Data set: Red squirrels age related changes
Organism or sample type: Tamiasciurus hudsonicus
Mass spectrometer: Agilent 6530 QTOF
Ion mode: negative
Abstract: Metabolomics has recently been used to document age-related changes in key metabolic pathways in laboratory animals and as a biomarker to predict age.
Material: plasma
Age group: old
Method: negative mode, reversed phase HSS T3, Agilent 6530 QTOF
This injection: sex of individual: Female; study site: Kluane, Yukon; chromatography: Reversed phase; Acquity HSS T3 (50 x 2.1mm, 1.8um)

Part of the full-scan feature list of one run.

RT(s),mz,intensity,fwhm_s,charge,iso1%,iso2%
1317,305.248,6.8e3,4,1,23,-
1317,513.176,5.8e3,5,1,24,-
1317,506.129,4.3e3,6,-,-,-
1317,155.107,3.5e3,3,-,-,-
1317,749.428,3.5e3,3,1,51,25
1317,385.214,3.4e3,3,1,24,-
1317,271.227,3.2e3,4,-,-,-
1317,771.415,2.3e3,4,1,54,-
1317,503.139,2.1e3,4,-,-,-
1317,581.164,2.0e3,5,-,-,-
1317,285.242,1.6e3,12,-,-,-
1317,575.153,1.6e3,5,-,-,-
1317,401.252,1.4e3,4,-,-,-
1317,508.144,1.3e3,4,-,-,-
1317,319.227,3.6e3,9,-,-,-
1317,369.216,3.2e3,3,-,-,-
1317,606.318,2.8e3,3,-,-,-
1318,429.301,7.2e3,4,1,33,-
1318,431.284,6.9e3,4,-,-,-
1318,467.305,6.5e3,2,1,33,24
1318,371.222,5.1e3,4,1,27,-
1318,288.621,1.6e3,7,-,-,-
1318,185.190,1.4e3,13,-,-,-
1318,335.223,1.3e3,4,-,-,-
1318,269.212,2.8e3,3,-,-,-
1318,453.309,1.7e3,5,-,-,-
1318,497.297,1.5e3,3,-,-,-
1319,293.215,4.6e3,4,-,-,-
1319,479.332,3.0e3,3,-,-,-
1319,498.318,2.6e3,3,-,-,-
1319,229.180,1.9e3,9,-,-,-
1319,132.944,1.8e3,3,-,-,-
1319,242.942,1.3e3,10,-,-,-
1319,180.973,1.2e3,5,-,-,-
1319,321.241,2.2e3,5,-,-,-
1320,896.533,4.9e3,4,1,55,-
1320,449.291,4.0e3,4,-,-,-
1320,700.306,6.2e3,4,1,34,-
1320,690.277,2.2e3,4,1,35,-
1320,768.295,1.9e3,4,-,-,-
1320,712.262,1.5e3,4,1,36,-
1321,650.277,6.6e3,4,1,45,17
1321,694.289,2.8e3,3,1,46,-
1321,868.565,2.2e3,4,1,48,-
1321,762.277,1.4e3,4,-,-,-
1321,880.560,1.8e3,4,-,-,-
1322,173.927,4.4e3,6,-,-,-
1322,145.926,2.2e3,11,-,-,-
1322,389.249,1.9e3,6,-,-,-
1322,279.231,1.8e3,3,-,-,-
1322,161.045,1.6e3,11,-,-,-
1322,836.536,1.6e3,2,-,-,-
1322,119.036,6.6e3,4,-,-,-
1322,995.609,6.1e3,3,1,56,21
1322,314.119,5.7e3,3,1,30,-
1322,129.936,3.9e3,6,-,-,-
1322,385.210,3.4e3,3,-,-,-
1322,674.279,2.5e3,3,1,50,-
1322,957.592,2.0e3,3,-,-,-
1322,179.056,1.9e3,11,-,-,-
1322,507.325,1.8e3,4,-,-,-
1322,529.312,1.8e3,3,-,-,-
1322,479.318,1.7e3,5,1,37,63
1322,668.378,1.6e3,4,-,-,-
1322,355.197,1.5e3,6,-,-,-
1322,856.558,1.4e3,3,-,-,-
1322,197.022,1.4e3,4,-,-,-
1322,387.224,1.3e3,4,-,-,-
1322,359.221,1.3e3,6,-,-,-
1322,920.539,1.2e3,9,1,65,60
1323,381.260,6.8e3,6,1,28,-
1323,544.268,5.1e3,3,1,29,-
1323,594.306,4.4e3,4,1,51,17
1323,369.232,3.3e3,5,-,-,-
1323,931.520,2.7e3,29,-,-,-
1323,646.293,2.5e3,4,1,35,50
1323,379.261,2.4e3,3,-,-,-
1323,660.263,2.4e3,4,1,47,-
1323,353.193,2.4e3,3,-,-,-
1323,602.303,2.4e3,4,-,-,-
1323,724.307,2.2e3,4,-,-,-
1323,617.403,2.1e3,3,-,-,-
1323,466.306,2.0e3,4,-,-,-
1323,98.939,1.8e3,8,-,-,-
1323,146.925,1.7e3,12,-,-,-
1323,215.033,1.7e3,8,-,-,-
1323,310.178,1.6e3,9,-,-,-
1323,598.248,1.5e3,4,-,-,-
1323,159.946,1.4e3,9,-,-,-
1323,463.305,1.3e3,12,-,-,-
1323,131.944,4.8e3,12,-,-,-
1323,397.263,4.2e3,3,-,-,-
1323,450.335,3.5e3,2,-,-,-
1323,132.942,1.8e3,7,-,-,-
1323,285.119,1.6e3,4,-,-,-
1323,584.280,1.4e3,4,-,-,-
1323,452.327,1.4e3,2,-,-,-
1323,534.238,1.2e3,3,-,-,-
1323,343.236,1.2e3,3,-,-,-
1324,460.364,3.7e3,3,-,-,-
1324,163.897,3.1e3,11,-,-,-
1324,119.908,2.4e3,11,-,-,-
1324,553.328,1.5e3,6,-,-,-
1324,467.312,4.3e3,5,1,28,-
1324,568.268,2.8e3,4,1,43,-
1324,136.892,2.1e3,8,-,-,-
1324,117.928,2.0e3,12,-,-,-
1324,619.291,1.9e3,15,-,-,-
1324,257.177,1.7e3,4,-,-,-
1324,165.895,1.3e3,10,-,-,-
1325,174.955,4.5e3,11,-,-,-
1325,449.300,2.0e3,5,-,-,-
1325,822.448,1.3e3,6,-,-,-
1325,824.451,1.4e3,4,-,-,-
1326,335.220,5.6e3,3,1,21,-
1326,389.163,3.2e3,3,-,-,-
1326,407.285,3.1e3,4,1,33,-
1326,128.950,2.2e3,7,-,-,-
1326,248.962,1.9e3,10,-,-,-
1326,953.538,1.4e3,3,-,-,-
1326,682.392,5.2e3,3,-,-,-
1326,435.310,3.9e3,4,1,32,-
1326,461.314,1.4e3,4,-,-,-
1326,864.552,1.4e3,2,-,-,-
1327,622.291,6.5e3,2,-,-,-
1327,700.308,5.2e3,3,-,-,-
1327,269.212,5.1e3,3,-,-,-
1327,832.569,3.5e3,2,1,62,-
1327,351.252,2.8e3,4,-,-,-
1327,624.290,2.7e3,4,-,-,-
1327,365.233,2.0e3,3,-,-,-
1327,690.274,1.7e3,3,-,-,-
1327,227.201,7.1e3,3,-,-,-
1327,840.507,6.9e3,9,1,47,-
1327,636.262,6.6e3,5,1,44,-
1327,869.575,3.1e3,2,-,-,-
1327,623.304,1.5e3,3,-,-,-
1328,650.278,7.0e3,5,1,43,17
1328,213.185,3.9e3,4,-,-,-
1328,790.525,2.7e3,3,1,58,-
1328,694.287,2.1e3,9,1,52,-
1328,305.247,1.9e3,3,1,34,-
1328,134.865,1.5e3,8,-,-,-
1328,403.140,6.0e3,5,1,26,-
1328,383.228,2.2e3,4,-,-,-
1329,818.590,6.6e3,5,1,51,17
1329,386.198,4.3e3,3,-,-,-
1330,341.213,3.6e3,3,1,27,-
1330,279.232,2.1e3,5,-,-,-
1330,842.578,2.1e3,3,1,57,-
1330,674.277,1.9e3,5,1,50,-
1330,602.301,1.4e3,3,-,-,-
1330,405.265,1.3e3,5,-,-,-
1330,660.263,1.3e3,6,1,57,-
1330,656.320,4.8e3,4,-,-,-
1330,953.563,3.3e3,3,1,60,-
1330,528.309,3.1e3,5,1,39,-
1331,544.268,6.5e3,3,1,35,-
1331,479.327,4.7e3,5,-,-,-
1331,410.141,3.7e3,3,-,-,-
1331,249.184,2.6e3,3,-,-,-
1331,977.563,2.2e3,3,-,-,-
1331,576.204,1.8e3,5,1,40,-
1331,864.522,1.8e3,4,1,59,-
1331,568.266,3.0e3,3,-,-,-
1331,441.320,2.4e3,6,1,34,-
1331,490.295,1.6e3,3,-,-,-
1331,409.289,1.6e3,4,-,-,-
1331,301.264,1.5e3,5,-,-,-
1332,816.508,5.3e3,4,1,45,-
1332,712.403,4.5e3,4,1,37,-
1332,794.590,4.2e3,3,-,-,-
1332,225.186,3.1e3,5,-,-,-
1332,627.279,1.5e3,4,-,-,-
1332,351.252,6.4e3,4,1,21,-
1332,451.306,6.4e3,4,-,-,-
1332,333.221,5.7e3,5,-,-,-
1332,335.231,4.5e3,7,1,22,41
1332,598.291,2.5e3,4,1,40,-
1332,366.269,2.3e3,4,-,-,-
1332,670.294,1.6e3,3,-,-,-
1332,614.335,1.4e3,5,-,-,-
1332,819.580,1.3e3,3,-,-,-
1333,844.571,3.6e3,3,1,59,-
1333,888.541,2.5e3,8,1,50,53
1333,742.415,2.2e3,6,1,38,-
1333,546.320,2.1e3,3,-,-,-
1333,763.428,1.4e3,7,-,-,-
1333,455.266,1.3e3,6,-,-,-
1333,305.247,5.9e3,4,-,-,-
1333,868.570,4.4e3,3,1,52,43
1333,762.414,2.8e3,7,-,-,-
1333,163.897,2.4e3,6,-,-,-
1333,331.264,2.4e3,4,-,-,-
1333,710.390,2.4e3,6,1,37,-
1333,894.583,1.9e3,2,-,-,-
1333,427.194,1.8e3,4,-,-,-
1333,119.908,1.8e3,6,-,-,-
1333,393.279,1.6e3,6,-,-,-
1334,257.211,3.3e3,4,-,-,-
1334,136.991,3.1e3,4,-,-,-
1334,788.433,2.9e3,5,1,44,35
1334,319.159,2.4e3,9,-,-,-
1334,136.891,1.8e3,6,-,-,-
1334,766.417,1.7e3,5,1,38,87
1334,98.939,1.4e3,7,-,-,-
1334,623.301,1.3e3,4,-,-,-
1334,842.513,1.3e3,3,-,-,-
1334,780.423,1.2e3,4,1,52,-
1334,317.212,5.3e3,3,1,23,-
1334,174.955,3.4e3,6,-,-,-
1334,708.398,2.2e3,6,-,-,-
1334,433.293,2.1e3,4,-,-,-
1334,776.432,2.0e3,5,-,-,-
1334,387.229,1.9e3,3,-,-,-
1334,662.366,1.7e3,3,-,-,-
1334,376.253,1.7e3,4,-,-,-
1334,102.934,1.4e3,9,-,-,-
1334,799.448,1.3e3,5,1,80,-
1335,367.245,6.7e3,19,1,29,-
1335,864.541,1.8e3,5,-,-,-
1335,953.543,1.3e3,5,-,-,-
1335,215.032,1.2e3,6,-,-,-
1335,580.317,6.0e3,4,1,37,34
1335,882.584,4.8e3,3,1,53,-
1335,389.165,4.2e3,6,1,23,-
1335,279.164,3.3e3,7,-,-,-
1335,134.891,3.0e3,6,-,-,-
1335,658.336,2.9e3,4,1,33,-
1335,668.378,2.7e3,3,1,33,-
1335,680.380,2.6e3,4,-,-,-
1335,593.277,2.3e3,8,-,-,-
1335,128.950,1.9e3,6,-,-,-
1335,511.334,1.9e3,2,-,-,-
1335,750.420,1.8e3,5,1,66,-
1335,681.385,1.8e3,5,-,-,-
1335,982.991,1.7e3,97,-,-,-
1335,904.544,1.4e3,5,-,-,-
1335,312.171,1.4e3,6,-,-,-
1335,954.535,1.3e3,4,-,-,-
1335,583.315,1.2e3,2,-,-,-
1336,381.260,4.5e3,6,1,26,58
1336,700.399,3.3e3,3,1,46,-
1336,908.598,3.0e3,2,-,-,-
1336,401.229,2.9e3,3,-,-,-
1336,400.235,2.5e3,3,-,-,-
1336,465.317,2.2e3,6,1,35,-
1336,512.337,1.9e3,3,-,-,-
1336,463.180,1.9e3,2,-,-,-
1336,806.446,1.9e3,2,1,48,43
1336,866.519,1.7e3,4,1,47,-
1336,324.177,1.6e3,6,-,-,-
1336,690.386,1.6e3,3,1,54,-
1336,379.137,1.4e3,5,-,-,-
1336,594.342,6.8e3,3,1,38,-
1336,285.208,3.6e3,3,-,-,-
1336,684.370,3.6e3,3,-,-,-
1336,722.396,2.8e3,3,1,42,-
1336,685.409,1.8e3,3,-,-,-
1336,275.169,1.8e3,6,-,-,-
1336,682.388,1.7e3,4,-,-,-
1336,464.290,1.6e3,2,-,-,-
1337,411.307,2.5e3,5,-,-,-
1337,880.567,1.8e3,2,-,-,-
1337,738.421,1.5e3,6,-,-,-
1337,612.263,5.7e3,5,1,37,-
1337,676.309,4.4e3,3,-,-,-
1337,598.293,4.3e3,3,-,-,-
1337,614.348,3.9e3,3,1,36,-
1337,461.327,3.9e3,3,1,31,-
1337,664.384,2.7e3,4,1,61,31
1337,503.306,2.0e3,5,-,-,-
1337,670.294,1.8e3,4,-,-,-
1338,626.279,7.4e3,6,1,44,17
1338,487.298,3.2e3,5,1,30,-
1338,792.575,1.5e3,3,-,-,-
1338,343.083,2.7e3,3,-,-,-
1338,255.230,1.8e3,5,-,-,-
1339,526.295,4.0e3,3,-,-,-
1339,661.430,3.4e3,3,-,-,-
1339,766.553,1.5e3,2,1,52,-
1339,477.297,1.3e3,4,-,-,-
1340,947.611,6.0e3,3,1,56,22
1340,433.296,5.1e3,7,1,37,-
1340,299.203,4.7e3,3,1,19,-
1340,397.262,3.6e3,3,-,-,-
1340,794.537,2.1e3,4,1,48,-
1340,967.004,1.8e3,757,-,-,-
1340,631.477,1.5e3,3,-,-,-
1340,714.496,1.2e3,12,-,-,-
1340,295.228,4.9e3,4,1,20,-
1340,389.269,4.5e3,7,-,-,-
1340,327.255,2.6e3,4,-,-,-
1340,520.271,1.8e3,3,-,-,-
1340,645.492,1.7e3,2,1,43,-
1340,688.261,1.3e3,6,-,-,-
1340,380.274,1.3e3,31,-,-,-
1340,506.323,1.3e3,3,-,-,-
1341,973.627,3.0e3,3,1,52,-
1341,656.376,2.9e3,4,-,-,-
1341,387.233,1.8e3,3,-,-,-
1341,451.321,1.5e3,3,-,-,-
1341,997.624,2.2e3,4,1,52,-
1342,676.307,4.6e3,4,1,39,-
1342,365.268,4.1e3,6,1,28,-
1342,648.311,2.2e3,3,-,-,-
1342,380.131,1.6e3,3,-,-,-
1342,313.270,1.5e3,4,-,-,-
1342,866.523,2.3e3,3,1,62,-
1342,461.311,1.6e3,4,-,-,-
1342,464.331,1.3e3,3,-,-,-
1342,477.317,1.3e3,8,-,-,-
1343,578.345,3.4e3,3,1,38,-
1343,460.284,2.8e3,3,-,-,-
1343,710.374,2.3e3,3,-,-,-
1343,325.273,1.9e3,5,-,-,-
1343,663.365,1.4e3,3,-,-,-
1343,750.422,1.3e3,5,-,-,-
1343,487.318,1.3e3,5,-,-,-
1343,889.551,1.2e3,7,-,-,-
1343,782.449,1.2e3,5,-,-,-
1343,720.405,7.3e3,3,1,42,28
1343,762.422,4.3e3,3,1,55,-
1343,447.310,3.6e3,9,-,-,-
1343,604.319,3.1e3,3,-,-,-
1343,712.399,2.8e3,3,-,-,-
1343,407.281,2.7e3,3,-,-,-
1343,409.301,2.5e3,3,-,-,-
1343,709.307,2.4e3,3,-,-,-
1343,620.359,2.4e3,3,-,-,-
1343,163.897,2.4e3,5,-,-,-
1343,389.160,2.1e3,3,-,-,-
1343,134.892,2.1e3,5,-,-,-
1343,864.557,2.0e3,9,-,-,-
1343,714.405,2.0e3,5,-,-,-
1343,119.908,2.0e3,5,-,-,-
1343,826.471,1.8e3,3,-,-,-
1343,606.321,1.7e3,3,-,-,-
1343,752.423,1.6e3,4,1,65,-
1343,748.417,1.4e3,3,-,-,-
1343,136.891,1.3e3,4,-,-,-
1343,390.274,1.2e3,6,-,-,-
1344,550.352,5.3e3,3,-,-,-
1344,241.217,3.0e3,4,-,-,-
1344,375.255,2.8e3,5,1,30,-
1344,174.955,2.3e3,5,-,-,-
1344,764.433,2.1e3,3,-,-,-
1344,716.397,1.9e3,2,-,-,-
1344,382.261,1.9e3,3,-,-,-
1344,794.438,1.7e3,4,-,-,-
1344,688.379,1.5e3,5,1,49,-
1344,718.394,1.5e3,5,-,-,-
1344,692.382,1.5e3,5,-,-,-
1344,736.414,1.5e3,6,-,-,-
1344,906.532,1.4e3,3,-,-,-
1344,239.201,3.5e3,7,1,22,-
1344,305.179,3.4e3,12,-,-,-
1344,706.391,2.8e3,5,-,-,-
1344,505.349,2.3e3,6,-,-,-
1344,719.338,2.0e3,4,-,-,-
1344,691.401,1.4e3,4,-,-,-
1344,439.326,1.3e3,7,-,-,-
1345,473.363,3.6e3,3,1,34,-
1345,343.229,2.8e3,3,-,-,-
1345,626.305,2.0e3,6,-,-,-
1345,491.346,1.7e3,12,-,-,-
1345,411.305,1.6e3,5,-,-,-
1345,451.333,1.6e3,4,-,-,-
1345,714.279,1.5e3,3,-,-,-
1345,465.315,3.6e3,2,-,-,-
1345,842.521,3.4e3,5,1,55,-
1346,652.296,7.1e3,5,1,46,-
1346,638.283,4.8e3,4,1,41,-
1346,527.259,4.2e3,3,-,-,-
1346,528.295,2.6e3,4,-,-,-
1346,529.262,1.9e3,2,-,-,-
1346,421.204,1.8e3,3,-,-,-
1347,400.272,7.1e3,3,1,25,-
1347,390.256,2.9e3,2,-,-,-
1347,703.334,1.8e3,3,-,-,-
1347,946.672,3.8e3,4,1,60,-
1347,508.251,1.7e3,3,-,-,-
1347,552.275,1.4e3,3,-,-,-
1347,448.311,1.3e3,8,-,-,-
1348,624.309,3.9e3,5,-,-,-
1348,441.322,2.5e3,4,-,-,-
1348,405.235,2.3e3,3,-,-,-
1348,323.257,2.2e3,7,-,-,-
1348,720.421,1.9e3,3,-,-,-
1348,704.391,1.6e3,10,-,-,-
1348,535.376,1.5e3,3,-,-,-
1348,583.338,1.3e3,4,-,-,-
1348,987.642,1.3e3,3,-,-,-
1348,664.385,6.7e3,5,1,38,-
1348,467.335,3.8e3,12,1,35,-
1348,930.537,1.9e3,2,-,-,-
1348,489.316,1.9e3,4,-,-,-
1348,365.244,1.6e3,4,-,-,-
1348,660.367,1.5e3,2,-,-,-
1348,692.293,1.4e3,5,1,51,-
